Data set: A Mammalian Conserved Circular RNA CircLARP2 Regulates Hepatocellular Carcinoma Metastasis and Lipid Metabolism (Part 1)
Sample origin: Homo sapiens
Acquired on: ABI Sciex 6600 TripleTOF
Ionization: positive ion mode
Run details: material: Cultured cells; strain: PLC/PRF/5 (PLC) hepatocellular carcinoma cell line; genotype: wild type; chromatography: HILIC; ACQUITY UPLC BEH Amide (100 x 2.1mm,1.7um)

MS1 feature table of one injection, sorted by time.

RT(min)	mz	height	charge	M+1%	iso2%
0.20	307.094	2.7e3	1	26	-
0.32	666.054	5.2e3	1	64	-
0.32	668.068	4.7e3	1	30	13
0.35	491.291	1.7e4	1	29	-
0.35	435.228	2.2e3	1	35	-
0.36	179.996	5.4e3	1	9	14
0.36	694.135	3.5e3	1	62	15
0.38	369.349	4.4e3	-	-	-
0.38	311.124	3.2e3	-	-	-
0.39	419.233	1.8e4	-	-	-
0.39	363.170	1.0e4	-	-	-
0.39	355.062	8.2e3	-	-	-
0.39	497.277	4.1e3	1	35	-
0.39	492.318	3.8e3	1	26	-
0.40	319.283	4.6e3	-	-	-
0.42	385.178	2.6e3	-	-	-
0.42	341.264	2.2e3	-	-	-
0.44	259.168	1.0e4	1	28	-
0.44	1194.811	9.1e3	1	90	33
0.44	455.369	7.0e3	1	39	-
0.44	731.410	6.0e3	-	-	-
0.44	619.285	3.8e3	-	-	-
0.45	768.572	1.8e4	1	55	-
0.45	587.436	1.7e4	-	-	-
0.45	751.545	1.4e4	1	64	18
0.45	281.050	1.4e4	-	-	-
0.45	446.119	1.3e4	-	-	-
0.45	223.063	1.2e4	-	-	-
0.45	758.220	9.9e3	-	-	-
0.45	427.338	9.6e3	1	44	-
0.45	476.296	8.9e3	-	-	-
0.45	759.222	7.9e3	-	-	-
0.45	429.092	7.1e3	-	-	-
0.45	462.142	6.9e3	-	-	-
0.45	447.113	6.8e3	-	-	-
0.45	760.214	6.8e3	-	-	-
0.45	675.347	6.6e3	-	-	-
0.45	623.380	6.4e3	-	-	-
0.45	437.361	5.7e3	-	-	-
0.45	701.410	5.5e3	1	48	-
0.45	465.449	4.8e3	-	-	-
0.45	662.441	4.1e3	-	-	-
0.45	736.539	3.5e3	-	-	-
0.45	745.497	3.5e3	-	-	-
0.46	445.116	1.9e4	-	-	-
0.46	379.352	1.7e4	-	-	-
0.46	203.143	1.6e4	1	13	-
0.46	407.383	1.6e4	-	-	-
0.46	487.328	1.5e4	-	-	-
0.46	806.504	1.2e4	1	78	-
0.46	442.352	1.1e4	-	-	-
0.46	659.286	9.0e3	1	44	-
0.46	581.236	8.7e3	1	26	-
0.46	822.477	8.2e3	1	74	-
0.46	341.014	8.1e3	-	-	-
0.46	654.324	7.3e3	-	-	-
0.46	413.265	6.1e3	-	-	-
0.46	355.068	5.8e3	-	-	-
0.46	371.095	5.2e3	-	-	-
0.46	721.505	4.1e3	1	62	-
0.46	527.295	3.6e3	-	-	-
0.46	356.065	2.5e3	-	-	-
0.46	224.062	2.3e3	-	-	-
0.47	374.973	1.7e4	1	40	74
0.47	301.139	1.0e4	-	-	-
0.47	121.028	6.5e3	-	-	-
0.47	308.040	5.4e3	-	-	-
0.47	144.981	3.9e3	-	-	-
0.47	221.152	3.1e3	-	-	-
0.48	568.564	1.6e4	1	43	-
0.48	363.276	1.1e4	-	-	-
0.48	554.548	6.4e3	-	-	-
0.48	103.955	5.2e3	-	-	-
0.48	148.023	4.6e3	-	-	-
0.48	235.168	3.8e3	-	-	-
0.48	105.952	2.8e3	-	-	-
0.50	422.314	1.7e4	-	-	-
0.50	303.303	1.7e4	-	-	-
0.50	408.304	1.6e4	-	-	-
0.50	254.211	1.1e4	-	-	-
0.50	456.438	7.8e3	-	-	-
0.50	131.085	5.8e3	-	-	-
0.50	163.110	5.2e3	-	-	-
0.50	156.139	4.8e3	-	-	-
0.50	139.110	3.4e3	-	-	-
0.50	127.112	3.1e3	-	-	-
0.51	181.158	1.8e4	-	-	-
0.51	245.224	1.8e4	-	-	-
0.51	171.100	1.7e4	-	-	-
0.51	334.308	1.6e4	-	-	-
0.51	250.178	1.5e4	-	-	-
0.51	368.312	1.4e4	-	-	-
0.51	173.079	1.1e4	-	-	-
0.51	189.110	1.1e4	-	-	-
0.51	236.162	1.0e4	-	-	-
0.51	135.116	8.4e3	-	-	-
0.51	212.200	8.0e3	-	-	-
0.51	149.094	7.9e3	-	-	-
0.51	170.154	7.8e3	-	-	-
0.51	91.052	7.4e3	-	-	-
